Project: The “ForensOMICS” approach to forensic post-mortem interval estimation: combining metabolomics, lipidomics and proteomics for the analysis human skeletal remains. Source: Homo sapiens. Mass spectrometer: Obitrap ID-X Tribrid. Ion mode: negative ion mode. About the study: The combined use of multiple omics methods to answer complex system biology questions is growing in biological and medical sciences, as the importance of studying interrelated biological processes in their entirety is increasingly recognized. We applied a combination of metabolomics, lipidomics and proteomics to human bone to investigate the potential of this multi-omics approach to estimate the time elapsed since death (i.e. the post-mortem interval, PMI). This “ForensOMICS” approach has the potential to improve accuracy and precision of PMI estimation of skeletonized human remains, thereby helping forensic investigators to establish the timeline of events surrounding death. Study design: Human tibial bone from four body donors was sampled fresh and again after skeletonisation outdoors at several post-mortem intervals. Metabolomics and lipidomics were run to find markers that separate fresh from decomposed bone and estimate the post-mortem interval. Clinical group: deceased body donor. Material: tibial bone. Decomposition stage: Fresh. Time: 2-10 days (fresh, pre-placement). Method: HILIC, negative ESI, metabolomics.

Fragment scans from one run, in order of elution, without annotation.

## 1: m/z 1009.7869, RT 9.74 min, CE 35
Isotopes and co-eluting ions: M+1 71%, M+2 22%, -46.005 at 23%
m/z	height
642.453	43
362.419	40
283.264	40
281.247	100
255.232	42
212.174	38
145.986	37

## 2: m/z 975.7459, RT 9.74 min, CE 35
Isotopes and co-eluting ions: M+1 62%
m/z	height
911.720	38
797.562	26
711.432	17
593.593	17
282.250	21
281.247	100
255.232	34
236.972	16
209.216	15
174.118	15
153.913	12
139.885	16
135.990	12
124.098	13
115.034	10

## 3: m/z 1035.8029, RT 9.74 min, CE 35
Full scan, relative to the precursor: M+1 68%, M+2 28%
m/z	height
706.484	92
677.269	85
663.552	100
469.938	94
384.818	85
346.131	88
276.728	81
230.826	78
106.996	66

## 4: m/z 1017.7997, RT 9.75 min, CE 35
m/z	height
953.739	36
931.343	13
825.660	20
573.848	12
509.615	13
500.197	14
492.135	13
408.337	12
348.947	11
283.262	35
281.247	100
255.231	25
242.795	13
195.909	13
184.994	10
149.895	10
139.858	8
124.015	7
112.092	8
106.929	11
101.855	6

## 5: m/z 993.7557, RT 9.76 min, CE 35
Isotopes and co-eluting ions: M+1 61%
m/z	height
829.651	18
505.184	14
488.470	14
358.032	18
283.262	80
282.250	13
281.247	100
255.232	22
193.099	12

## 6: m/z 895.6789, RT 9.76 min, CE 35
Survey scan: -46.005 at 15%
m/z	height
849.574	100
759.522	50
467.943	30
356.906	31
295.258	34
272.912	26
143.081	25
138.008	22
136.133	18
112.134	17
108.918	17
99.975	14
93.068	15

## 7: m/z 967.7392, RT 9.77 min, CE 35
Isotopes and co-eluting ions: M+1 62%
m/z	height
390.903	23
371.982	23
364.910	23
340.886	22
318.756	28
318.260	22
283.262	52
281.247	67
255.231	100
125.133	15
109.951	18
104.090	13
97.066	13

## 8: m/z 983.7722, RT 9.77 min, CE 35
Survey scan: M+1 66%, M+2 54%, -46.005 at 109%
m/z	height
930.193	73
743.307	73
443.703	62
438.867	71
288.892	63
281.247	87
258.267	61
255.232	100
179.020	54
107.007	35

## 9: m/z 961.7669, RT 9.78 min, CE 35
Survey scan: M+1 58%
m/z	height
931.612	82
428.688	76
412.252	77
296.236	76
281.247	100
210.132	68
191.209	85
115.921	53
100.032	40

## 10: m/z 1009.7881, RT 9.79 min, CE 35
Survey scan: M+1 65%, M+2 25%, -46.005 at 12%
m/z	height
609.791	31
416.837	25
373.413	26
281.247	100
276.336	26
255.231	31
127.076	17
126.081	18
101.124	15

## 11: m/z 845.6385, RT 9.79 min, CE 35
m/z	height
718.546	100
523.574	96
264.735	77
106.891	47
99.054	52

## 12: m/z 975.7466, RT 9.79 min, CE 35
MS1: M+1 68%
m/z	height
911.732	18
826.473	14
797.563	33
451.245	12
305.734	12
283.263	18
281.247	100
255.232	19
243.219	11
162.034	10
148.971	14
141.966	11
126.878	10
109.842	8
104.901	7
100.916	7

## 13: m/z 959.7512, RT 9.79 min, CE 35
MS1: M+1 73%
m/z	height
823.594	100
574.462	92
408.179	74
177.041	68
118.835	53

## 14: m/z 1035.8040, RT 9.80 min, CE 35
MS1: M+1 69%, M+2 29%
m/z	height
720.126	35
713.647	32
684.162	32
663.277	31
494.425	38
281.247	100
275.706	31
154.099	31
147.984	24
120.934	21
112.985	39
105.871	21

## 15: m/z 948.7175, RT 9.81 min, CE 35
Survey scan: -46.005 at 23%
m/z	height
902.711	100
688.205	70
495.137	76
385.094	62
323.308	62
293.180	65
221.017	62
206.962	54
138.860	56
134.025	40
106.910	36

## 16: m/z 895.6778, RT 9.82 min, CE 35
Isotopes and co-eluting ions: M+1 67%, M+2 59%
m/z	height
849.576	100
827.726	12
719.903	11
558.317	12
357.853	11
185.197	10
122.150	9
94.962	6

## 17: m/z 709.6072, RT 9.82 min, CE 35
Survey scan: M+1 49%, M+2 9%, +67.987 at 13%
m/z	height
623.535	80
561.633	81
475.840	79
422.417	96
356.983	91
329.286	87
213.781	80
212.763	71
156.152	80
112.985	100
112.973	84
91.063	81

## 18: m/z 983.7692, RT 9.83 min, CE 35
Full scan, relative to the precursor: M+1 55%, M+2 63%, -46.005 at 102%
m/z	height
937.663	99
843.786	78
762.305	84
516.941	72
513.682	83
510.030	68
267.302	68
255.232	100
223.067	60
181.086	67
164.984	52
133.875	51
129.034	49
109.970	44
109.033	40

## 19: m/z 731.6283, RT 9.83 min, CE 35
m/z	height
685.438	100
646.618	14
595.388	63
594.386	13
553.341	71
552.340	20
463.291	49
462.289	27
462.255	5
390.374	7
375.240	7
161.026	5
106.931	8
84.009	16

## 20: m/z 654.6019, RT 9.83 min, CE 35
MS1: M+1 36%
m/z	height
507.457	97
193.858	100
142.974	77
101.029	82
93.947	71
86.973	78

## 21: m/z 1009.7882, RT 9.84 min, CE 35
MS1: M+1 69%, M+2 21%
m/z	height
802.632	37
767.299	33
744.184	28
656.758	28
638.122	24
400.388	26
380.131	24
353.135	25
281.247	100
255.231	58
217.799	22
154.099	21
152.026	19
150.095	19
148.953	17
145.137	23
115.947	16
106.892	16
99.867	12

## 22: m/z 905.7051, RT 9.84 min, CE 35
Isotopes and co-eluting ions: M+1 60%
m/z	height
854.076	89
803.960	89
706.595	97
613.182	92
529.739	92
519.698	100
312.003	88
244.892	89
221.742	82
171.160	74
150.001	72
137.017	61
136.938	60
113.141	61

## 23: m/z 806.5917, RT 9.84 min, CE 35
m/z	height
760.617	85
742.606	2
628.520	100
627.518	27
610.510	3
158.975	19
115.920	7
100.933	12

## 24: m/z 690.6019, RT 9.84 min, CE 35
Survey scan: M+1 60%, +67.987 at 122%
m/z	height
646.752	23
644.388	26
614.638	26
614.585	100
599.380	23
554.336	36
521.967	22
492.423	23
264.730	25
107.046	22

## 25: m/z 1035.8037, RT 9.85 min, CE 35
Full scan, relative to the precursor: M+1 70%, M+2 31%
m/z	height
900.392	21
826.369	22
808.627	21
601.831	19
588.901	18
281.247	100
207.036	16
172.080	19
113.958	11
112.985	20

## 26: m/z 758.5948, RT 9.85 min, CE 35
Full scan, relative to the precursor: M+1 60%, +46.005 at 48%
m/z	height
715.718	12
712.454	36
573.028	13
525.088	12
492.466	12
389.796	12
323.299	10
220.864	9
112.073	7
110.975	100
106.894	7

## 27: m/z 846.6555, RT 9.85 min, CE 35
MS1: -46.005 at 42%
m/z	height
846.657	100
762.161	24
531.554	22
413.711	20
223.208	19
182.233	19
143.182	14
106.906	15
104.928	10
101.127	12
97.923	12

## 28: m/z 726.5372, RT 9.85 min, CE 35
m/z	height
455.312	39
419.167	38
407.824	37
403.405	39
381.687	33
292.026	36
265.165	38
222.117	36
112.986	100
112.890	31

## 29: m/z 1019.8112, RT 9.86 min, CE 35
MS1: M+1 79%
m/z	height
708.961	41
589.369	38
386.942	37
351.789	36
308.338	39
282.250	48
281.247	100
197.839	35
183.892	29
173.081	40
126.096	28
112.985	32
100.933	26

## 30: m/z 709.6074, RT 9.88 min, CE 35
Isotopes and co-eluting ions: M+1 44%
m/z	height
603.206	86
584.781	94
365.111	95
312.219	100
130.853	80
106.942	98
100.013	71

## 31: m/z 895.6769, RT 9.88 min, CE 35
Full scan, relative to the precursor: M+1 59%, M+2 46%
m/z	height
849.575	100
759.520	29
719.508	19
305.939	17
258.982	16
117.937	14

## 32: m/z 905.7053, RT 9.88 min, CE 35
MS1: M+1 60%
m/z	height
727.586	77
425.307	67
412.269	84
359.882	95
353.015	79
281.246	100
246.877	75
213.202	72
202.813	75
186.135	71
152.879	66
151.927	78
150.068	61
147.879	63
144.038	59
108.962	47
106.929	82

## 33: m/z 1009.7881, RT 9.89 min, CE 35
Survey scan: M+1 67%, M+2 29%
m/z	height
1009.783	30
961.815	33
830.348	24
739.726	23
676.128	24
509.235	27
506.585	22
494.560	19
281.247	100
255.232	67
227.108	20
177.835	18
126.081	14
124.860	14
112.985	17
106.872	19

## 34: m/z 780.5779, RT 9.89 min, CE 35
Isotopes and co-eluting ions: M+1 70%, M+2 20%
m/z	height
290.152	5
280.080	5
274.843	5
219.113	6
172.897	4
164.172	6
158.975	98
115.920	52
100.933	100

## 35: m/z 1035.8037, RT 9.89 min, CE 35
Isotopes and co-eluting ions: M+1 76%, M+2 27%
m/z	height
746.241	24
425.002	22
363.945	22
281.247	100
225.947	20
204.177	21
154.099	24
130.075	16
125.012	15
112.985	26
106.915	19

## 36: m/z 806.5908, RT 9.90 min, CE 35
m/z	height
760.617	57
742.607	3
628.521	100
627.518	27
610.511	3
158.974	6
115.920	4
100.933	5

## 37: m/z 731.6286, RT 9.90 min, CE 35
m/z	height
685.438	100
646.611	13
595.389	40
594.384	8
553.341	46
552.336	9
536.037	6
463.290	45
462.288	29
423.108	6
305.096	6
86.878	6
84.009	9

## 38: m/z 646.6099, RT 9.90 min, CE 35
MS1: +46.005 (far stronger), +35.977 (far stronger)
m/z	height
646.612	100
629.118	24
628.521	20
565.311	19
550.693	20
535.300	21
506.985	22
494.404	21
390.373	65
364.269	21
349.849	20
329.677	24
275.740	19
235.096	23
159.973	21
89.893	21
84.869	17

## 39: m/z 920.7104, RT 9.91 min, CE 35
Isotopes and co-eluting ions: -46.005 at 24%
m/z	height
894.795	6
875.703	46
863.018	5
743.607	100
742.608	21
741.603	16
349.067	5
274.051	5
208.850	4
193.128	4
175.060	4
166.106	5
155.881	4
115.920	4
107.889	4
103.053	3
100.933	3
96.126	3

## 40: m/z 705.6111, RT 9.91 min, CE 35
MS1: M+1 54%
m/z	height
620.600	76
460.288	26
350.746	26
344.003	27
307.682	27
134.168	28
84.009	100
84.007	24

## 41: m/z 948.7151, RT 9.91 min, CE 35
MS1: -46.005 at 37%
m/z	height
847.418	88
770.636	100
471.799	74
398.143	80
247.018	83
224.864	84
130.986	51

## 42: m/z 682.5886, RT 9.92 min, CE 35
m/z	height
682.585	100
632.251	51
476.917	56
474.493	62
423.068	58
127.918	52

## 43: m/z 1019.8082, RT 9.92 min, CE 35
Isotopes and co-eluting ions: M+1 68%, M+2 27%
m/z	height
684.183	35
368.123	34
309.278	59
281.247	100
255.231	35
121.082	23
115.921	24
112.985	40
110.966	21

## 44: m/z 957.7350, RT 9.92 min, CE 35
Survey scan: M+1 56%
m/z	height
911.647	100
821.584	63
779.542	31
720.566	14
469.474	14
434.535	14
393.309	14
363.237	18
181.866	11
181.832	11
160.027	15
159.883	15
136.821	10
118.108	10
106.117	9
97.956	7
96.959	17

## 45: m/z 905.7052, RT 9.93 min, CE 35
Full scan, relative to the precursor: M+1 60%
m/z	height
859.685	67
769.635	96
727.591	100
450.195	57
355.068	64
342.787	56
331.728	47
247.931	44
241.035	48
239.248	43
106.863	45
104.847	30
99.084	28
98.989	24
97.904	28

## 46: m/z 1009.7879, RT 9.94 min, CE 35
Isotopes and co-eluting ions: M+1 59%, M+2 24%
m/z	height
865.501	32
740.687	33
708.966	33
323.214	33
294.100	30
281.247	88
269.175	39
255.232	100
204.848	28
154.099	25
144.957	22
108.981	20

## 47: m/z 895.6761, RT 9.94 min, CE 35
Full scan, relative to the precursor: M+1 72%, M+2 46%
m/z	height
857.192	15
849.575	100
632.023	13
558.071	14
551.560	13
442.011	14
278.047	13
207.762	11
157.810	12
141.166	11
106.902	9
104.024	8
93.026	6

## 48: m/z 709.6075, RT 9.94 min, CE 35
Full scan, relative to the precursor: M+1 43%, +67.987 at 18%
m/z	height
491.213	100
463.271	87
454.112	87
431.505	84
256.205	85
212.973	80
206.859	89

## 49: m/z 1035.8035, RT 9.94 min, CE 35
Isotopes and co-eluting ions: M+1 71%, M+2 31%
m/z	height
985.386	18
825.274	17
660.170	21
607.235	19
569.349	22
564.409	19
537.226	16
422.326	19
281.247	100
269.175	22
212.788	15
184.858	15
172.167	14
163.123	14
162.817	14
154.099	17
112.985	14
106.938	10
105.134	12

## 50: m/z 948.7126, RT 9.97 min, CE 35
m/z	height
829.740	94
487.358	100
413.042	87
410.070	99
381.468	87
340.370	84
281.247	89
263.815	80
217.887	96
128.873	74
104.136	47

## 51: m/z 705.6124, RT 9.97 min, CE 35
m/z	height
659.555	100
228.934	71
206.124	81
183.077	67
175.852	79
127.854	64
109.941	67
96.967	79

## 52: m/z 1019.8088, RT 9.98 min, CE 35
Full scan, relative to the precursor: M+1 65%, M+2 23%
m/z	height
621.891	71
537.979	77
492.054	75
490.656	74
339.886	67
309.279	72
281.247	100
275.878	75
158.006	73
135.923	54
134.819	52
112.985	50
111.912	52
106.134	50

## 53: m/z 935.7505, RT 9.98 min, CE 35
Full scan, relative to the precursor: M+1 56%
m/z	height
729.118	91
668.823	100
576.665	98
257.836	78
242.193	80
184.059	78
183.868	63
157.898	63
152.125	76
94.906	41

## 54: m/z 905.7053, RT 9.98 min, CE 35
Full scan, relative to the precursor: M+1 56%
m/z	height
894.598	61
727.588	83
725.743	64
528.190	56
510.748	62
333.906	48
293.211	100
255.232	60
253.215	82
205.146	58
158.168	41
156.812	45
147.849	47
139.106	36
107.140	35
106.951	41
98.017	29

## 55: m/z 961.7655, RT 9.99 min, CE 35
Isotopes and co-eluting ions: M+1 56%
m/z	height
751.654	99
659.748	100
634.160	93
255.232	96
240.280	96
237.000	92
209.974	73
187.956	85
152.851	75
137.995	64
109.919	68
99.018	48
98.029	49

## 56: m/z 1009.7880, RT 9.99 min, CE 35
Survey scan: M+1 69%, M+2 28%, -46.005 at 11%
m/z	height
812.653	49
687.635	44
658.042	41
540.767	40
457.002	43
445.053	43
444.355	39
295.794	38
281.247	100
255.231	69
201.161	33
194.210	31
154.099	33

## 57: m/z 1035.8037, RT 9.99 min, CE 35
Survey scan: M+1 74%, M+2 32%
m/z	height
456.330	23
372.225	24
366.886	25
315.846	26
304.365	28
281.247	100
221.913	24
201.012	28
184.849	23
139.104	21
133.137	21
114.018	15

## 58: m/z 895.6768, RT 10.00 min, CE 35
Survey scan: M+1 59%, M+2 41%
m/z	height
849.575	100
782.786	18
759.529	40
566.410	18
379.695	18
341.075	19
326.351	16
305.996	16
227.769	14
207.195	15
198.847	16
173.127	15
168.177	13

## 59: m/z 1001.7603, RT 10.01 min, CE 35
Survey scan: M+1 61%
m/z	height
970.684	87
366.177	68
350.715	78
283.262	100
281.247	100
271.104	67
168.809	68
153.956	68
151.929	62
119.865	46
117.894	46

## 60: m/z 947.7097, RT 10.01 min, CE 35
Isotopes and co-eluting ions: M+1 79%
m/z	height
885.642	52
870.186	61
858.176	55
805.820	55
769.635	100
622.635	56
473.238	49
311.265	48
280.845	41
275.052	47
255.232	71
232.846	47
186.145	40
181.864	42
152.954	37
110.035	31
108.122	28
